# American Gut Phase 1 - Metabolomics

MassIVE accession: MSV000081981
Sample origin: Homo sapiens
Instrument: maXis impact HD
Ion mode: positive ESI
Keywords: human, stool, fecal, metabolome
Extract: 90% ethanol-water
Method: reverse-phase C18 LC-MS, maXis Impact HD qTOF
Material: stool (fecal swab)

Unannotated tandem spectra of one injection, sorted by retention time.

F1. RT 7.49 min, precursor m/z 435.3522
83.085 5
98.983 100
116.993 10
251.105 6
267.171 11
305.101 5
317.246 5
354.313 4
377.267 8
414.973 5
433.304 5

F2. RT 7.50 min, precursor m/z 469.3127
83.955 2
84.080 2
101.140 3
117.053 2
126.023 2
179.094 3
180.186 3
191.174 2
210.117 3
213.056 4
234.754 3
239.152 3
244.132 3
265.252 3
296.368 3
303.818 2
321.918 3
333.846 3
351.201 2
386.224 3
390.003 2
391.232 3
411.309 6
412.256 3
466.306 7
466.371 3
466.488 2
466.526 4
466.841 5
467.225 2
467.298 4
467.509 3
467.747 2
469.314 100

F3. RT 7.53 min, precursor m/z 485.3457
87.041 7
121.100 6
171.013 4
184.887 4
209.066 8
229.193 6
231.123 7
313.265 6
316.179 4
351.288 5
367.329 4
427.343 5
429.341 4
441.786 4
443.244 5
482.401 10
485.344 100

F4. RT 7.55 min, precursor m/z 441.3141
83.083 12
118.101 16
121.101 15
148.034 7
162.906 9
165.092 11
198.981 10
201.118 7
282.874 6
303.096 10
323.141 8
329.109 7
379.256 6
438.377 6
438.491 11
439.304 6
439.432 6
439.477 7
439.516 10
441.319 100

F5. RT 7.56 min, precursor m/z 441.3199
85.026 14
87.044 7
159.117 6
162.910 7
167.984 8
179.183 6
198.182 5
215.107 6
221.161 6
240.165 5
242.172 7
278.035 8
321.274 13
369.157 5
372.365 6
399.793 5
423.328 6
438.397 13
438.507 12
439.217 10
439.508 7
441.317 100

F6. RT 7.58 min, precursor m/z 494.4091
85.098 4
87.047 3
89.059 15
90.066 4
97.102 3
98.985 12
107.071 3
117.094 4
127.151 4
133.087 8
167.016 3
177.107 6
179.177 3
216.167 4
217.118 3
217.171 3
219.145 3
239.159 5
270.989 3
283.177 7
283.264 100
284.205 3
284.269 19
299.293 5
319.230 3
398.266 3
415.318 3
435.318 3
449.388 4
457.348 4
467.359 4
477.376 22
478.389 10
491.302 3
492.460 6
494.411 11

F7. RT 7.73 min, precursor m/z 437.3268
98.985 100
100.988 3
101.035 4
116.997 3
133.088 4
187.133 3
193.126 4
196.012 4
224.165 3
235.245 3
239.140 2
282.215 3
308.240 7
311.292 3
320.161 4
330.317 2
381.242 2
435.298 9
437.325 15

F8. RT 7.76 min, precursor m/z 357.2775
97.104 7
109.102 7
115.053 7
118.072 5
119.090 6
123.066 5
123.121 9
135.118 7
142.010 6
147.117 9
150.137 9
161.133 12
163.110 9
163.147 6
182.127 9
195.142 7
203.175 7
205.155 5
209.155 7
211.103 6
211.169 7
229.192 9
243.205 8
247.171 6
248.169 6
249.265 4
267.288 7
275.219 4
279.236 6
295.109 10
314.220 7
338.336 16
355.192 6
357.281 100

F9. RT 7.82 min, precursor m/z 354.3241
77.008 19
83.089 8
94.036 6
101.040 10
103.035 7
111.042 10
113.079 7
117.073 9
126.132 8
133.102 7
135.084 10
141.109 8
147.081 8
147.120 15
148.121 8
149.100 7
153.108 9
190.906 6
202.980 6
205.123 6
209.155 8
211.192 7
235.174 8
235.222 11
249.072 7
307.178 6
310.311 13
313.294 27
321.151 6
325.695 13
331.304 100
332.309 28
333.293 12
338.212 6
349.315 12
354.319 39

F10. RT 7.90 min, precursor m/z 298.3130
83.048 2
143.084 2
173.089 3
239.244 2
256.222 3
256.264 100
257.267 12
283.215 3
296.292 6
298.311 52

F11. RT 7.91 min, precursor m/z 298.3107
81.066 2
85.027 2
131.082 2
135.118 2
141.124 2
161.139 2
170.152 2
183.132 2
256.265 81
257.267 13
261.190 2
263.243 2
280.302 2
282.278 2
296.295 3
298.313 100

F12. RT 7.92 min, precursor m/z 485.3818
82.035 8
83.088 8
97.102 9
99.079 5
111.117 5
113.135 6
115.113 10
117.088 7
118.017 6
123.117 11
127.149 5
155.184 5
175.133 9
204.138 7
206.122 5
228.233 5
233.183 12
239.126 11
284.821 6
311.288 10
313.272 8
373.320 6
426.367 7
433.246 8
445.308 4
453.341 5
465.446 5
479.161 6
482.356 5
482.464 7
483.257 8
483.345 6
483.398 8
485.377 100

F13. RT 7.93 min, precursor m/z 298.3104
83.085 3
111.118 3
187.864 2
239.238 2
245.230 3
254.264 4
254.920 3
256.266 40
257.269 5
258.272 7
273.033 3
279.225 2
296.248 3
298.313 100

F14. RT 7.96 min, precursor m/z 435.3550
98.984 100
111.114 2
116.994 12
265.170 2
267.174 5
433.283 3
435.349 3

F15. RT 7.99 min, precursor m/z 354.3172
75.025 10
90.052 18
99.064 16
113.080 10
114.078 8
119.080 9
127.094 16
131.083 10
144.094 10
147.114 6
153.168 11
159.118 9
173.135 11
180.927 6
243.215 9
279.113 6
293.252 7
303.267 7
310.309 10
313.289 42
331.301 100
332.297 18
338.234 10
338.345 6
347.786 7
349.017 6
349.303 9
354.320 40

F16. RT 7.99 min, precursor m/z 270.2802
101.057 9
174.038 7
186.124 7
252.279 5
270.281 100

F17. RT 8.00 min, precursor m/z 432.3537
98.984 100
120.081 26
149.099 7
151.072 9
166.085 32
197.015 5
229.192 6
245.228 7
247.007 6
267.329 3
269.250 3
286.799 4
287.814 4
311.299 31
312.297 4
329.132 8
331.271 4
332.820 4
370.307 6
430.325 5
432.352 16

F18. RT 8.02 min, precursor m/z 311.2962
81.070 32
87.871 9
88.077 11
107.084 12
109.100 12
117.054 14
122.106 15
189.112 16
241.136 14
251.047 10
281.174 10
311.298 100

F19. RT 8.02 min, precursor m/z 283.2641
81.070 10
89.066 9
97.098 5
107.085 8
113.132 16
121.099 8
124.112 7
133.086 5
230.853 7
242.289 6
247.244 7
249.867 4
249.908 5
259.900 6
281.249 7
283.260 100

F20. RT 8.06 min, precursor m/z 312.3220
81.070 39
88.078 100
98.116 54
100.076 56
111.049 52
113.132 54
120.084 56
121.101 64
123.116 46
155.140 31
250.129 48
287.110 33
292.274 41
293.291 43
310.295 31
310.319 38

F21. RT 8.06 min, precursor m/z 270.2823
83.086 6
97.106 10
98.105 9
100.075 7
109.099 7
197.177 8
252.201 8
252.269 6
270.280 100

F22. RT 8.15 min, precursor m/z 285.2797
75.059 5
83.048 8
89.056 20
90.068 12
95.087 9
103.077 15
109.102 14
117.090 9
121.085 9
123.117 12
147.038 7
153.128 19
155.020 7
163.146 8
173.152 8
179.178 11
243.231 7
256.890 12
265.249 7
267.271 7
283.264 8
285.280 100

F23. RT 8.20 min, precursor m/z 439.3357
83.052 6
98.983 33
109.099 8
116.992 9
182.101 5
184.889 8
185.052 7
240.881 6
249.223 8
281.244 7
308.253 10
344.805 7
380.194 6
401.339 4
421.349 6
436.381 4
437.197 5
437.284 5
437.402 23
437.460 4
439.337 100

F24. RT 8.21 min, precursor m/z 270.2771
85.102 90
98.096 100
109.102 55
122.055 80
166.081 75
167.146 60

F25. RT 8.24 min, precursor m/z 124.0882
123.062 4
123.090 13
124.042 5
124.087 100

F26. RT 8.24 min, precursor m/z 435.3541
85.103 3
95.086 3
98.983 100
99.010 3
116.995 21
121.105 2
127.144 3
180.982 3
197.011 3
198.996 3
213.011 4
230.006 3
263.089 3
267.173 8
378.305 3
433.244 2
433.294 5
435.358 4

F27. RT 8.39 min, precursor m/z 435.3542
98.956 2
98.984 100
116.992 9
139.084 4
149.107 2
155.084 2
175.010 3
197.011 3
203.116 2
231.010 3
247.012 2
267.172 11
271.810 2
285.167 2
310.257 3
399.784 3
433.364 2

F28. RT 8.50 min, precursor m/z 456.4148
137.128 48
147.116 33
157.802 72
161.137 100
184.130 46
194.941 30
204.178 39
217.128 76
228.183 57
230.192 37
264.212 76
269.225 56
322.819 33
326.289 33
339.321 31
341.335 37
347.192 48
352.356 52
413.247 37
429.338 57
436.409 46
436.439 37
453.538 61
454.217 52
454.325 52

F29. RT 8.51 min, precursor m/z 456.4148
147.108 52
175.148 62
187.039 40
198.189 93
234.108 50
246.231 62
420.749 45
423.707 67
437.427 40
438.417 100
442.353 40
445.139 60
445.854 48
454.431 69
454.800 67

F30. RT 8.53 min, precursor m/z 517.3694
100.084 6
104.068 8
115.070 5
117.092 38
128.141 7
146.077 6
157.104 8
165.092 7
169.914 7
176.140 7
177.147 8
186.122 18
187.146 6
215.146 23
233.173 12
239.097 8
244.166 8
246.202 10
256.154 7
263.233 7
283.261 10
292.222 7
300.064 5
346.149 8
364.998 8
369.325 7
427.261 7
445.280 5
469.301 7
489.816 5
499.417 7
514.403 22
515.226 5
515.351 100
515.430 15
515.522 7

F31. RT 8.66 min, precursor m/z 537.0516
81.032 22
87.043 65
101.094 14
117.093 100
123.945 15
125.127 15
146.112 62
157.104 42
162.144 13
175.133 80
176.135 16
185.159 15
186.120 57
193.148 17
215.146 28
233.169 39
240.881 13
244.169 31
247.238 14
258.223 16
273.187 18
282.206 17
282.276 75
283.287 38
299.308 15
311.290 16
313.213 18
324.262 14
347.719 19
389.227 20
437.871 14
444.382 17
447.304 22
522.464 18
534.492 17
535.460 16

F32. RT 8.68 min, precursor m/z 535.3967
87.040 31
115.077 16
117.092 68
124.124 11
133.089 11
137.104 10
146.112 13
153.093 12
157.100 14
165.173 12
167.084 10
175.136 35
186.125 20
195.805 11
203.133 11
215.142 26
223.060 11
233.179 30
239.150 10
268.126 13
281.298 26
282.281 100
283.288 17
285.008 13
291.220 9
299.060 9
299.303 25
339.326 11
355.084 15
357.083 20
371.168 11
518.117 11
532.363 13
533.315 17
533.349 12
533.486 9

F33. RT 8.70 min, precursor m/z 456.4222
108.086 5
110.106 3
116.997 7
121.106 11
124.078 5
140.962 3
175.130 4
177.165 3
188.044 4
189.091 5
193.120 5
211.150 2
213.158 4
226.116 3
228.261 2
233.162 3
235.047 4
276.269 4
321.229 3
322.027 3
329.300 4
353.220 3
365.270 4
385.257 3
385.360 3
387.383 4
397.355 2
416.312 4
429.380 5
438.404 7
439.401 2
453.405 4
456.419 100

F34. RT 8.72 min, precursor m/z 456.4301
76.038 33
98.986 36
123.119 46
135.103 52
183.176 28
184.127 49
187.147 59
189.170 56
207.175 26
223.210 38
261.201 38
267.788 33
290.142 49
310.306 100
313.276 41
347.674 34
367.725 28
386.203 48
399.306 31
403.204 43
408.155 41
411.277 49
416.307 38
429.273 48
438.406 33
439.401 57
440.411 30
442.412 41
450.073 41
453.302 36

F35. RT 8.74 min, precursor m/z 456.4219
95.078 6
123.121 4
140.104 5
141.163 4
163.139 6
173.122 6
175.118 5
179.146 5
181.111 5
189.095 5
207.121 5
240.883 4
271.241 4
289.157 6
369.354 6
399.396 6
408.025 3
421.174 3
436.404 4
438.422 8
440.428 4
453.534 4
454.342 4
456.421 100

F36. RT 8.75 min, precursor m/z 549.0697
99.078 10
108.088 8
115.077 10
117.092 100
119.084 9
138.113 14
140.070 11
146.113 12
157.109 9
175.134 7
177.168 9
201.165 8
203.057 8
231.908 7
232.888 7
233.175 33
235.178 9
235.210 7
257.049 12
261.192 10
262.197 8
269.251 9
291.227 17
298.346 8
324.300 7
329.157 8
352.252 10
445.371 10
487.554 10
494.018 12
503.417 9
508.538 11
523.407 8
546.392 10
547.401 13
547.504 12

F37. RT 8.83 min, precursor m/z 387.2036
98.984 6
135.082 7
135.120 7
164.987 6
205.199 9
297.084 5
299.145 5
329.177 8
332.347 7
338.369 5
339.363 18
369.397 6
378.943 7
385.033 7
385.255 38
385.306 17
385.350 14
387.201 100

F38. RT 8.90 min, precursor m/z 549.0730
81.031 14
83.089 9
87.046 13
99.079 9
108.084 10
111.080 8
115.081 16
117.092 100
137.110 24
140.032 8
146.113 24
151.114 9
157.817 10
166.130 28
167.972 10
175.111 14
175.135 70
176.139 26
182.113 9
197.133 13
225.179 13
233.175 75
259.217 9
262.197 13
265.259 8
277.219 10
291.218 16
293.148 8
305.295 8
329.959 10
442.727 9
494.019 9
504.405 8
532.513 8
533.519 11
547.526 8

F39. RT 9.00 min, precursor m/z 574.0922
81.031 49
84.043 6
87.045 14
99.082 13
101.095 6
108.086 11
115.074 12
117.092 100
118.098 7
157.103 7
159.135 6
175.132 46
176.130 8
186.122 33
186.181 6
198.119 7
215.144 6
221.153 8
231.164 7
233.176 23
273.189 12
273.246 6
279.203 7
291.222 26
295.236 7
313.208 15
341.411 7
353.237 6
429.282 10
455.261 6
483.115 6
549.663 7
563.368 7
571.373 9
571.423 7
572.034 15

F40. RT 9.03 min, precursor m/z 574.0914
81.030 17
87.044 9
99.080 15
115.075 10
117.091 100
118.093 30
133.083 8
135.103 19
137.112 8
139.072 8
157.102 18
166.127 8
175.133 59
186.125 54
204.151 18
211.209 10
215.140 11
233.175 77
240.835 8
244.166 10
251.188 9
255.113 10
272.177 11
291.215 18
302.223 12
349.255 11
367.271 10
374.111 8
431.285 8
487.326 9
488.324 11
505.344 9
571.056 10
571.351 9
571.416 8
572.030 22
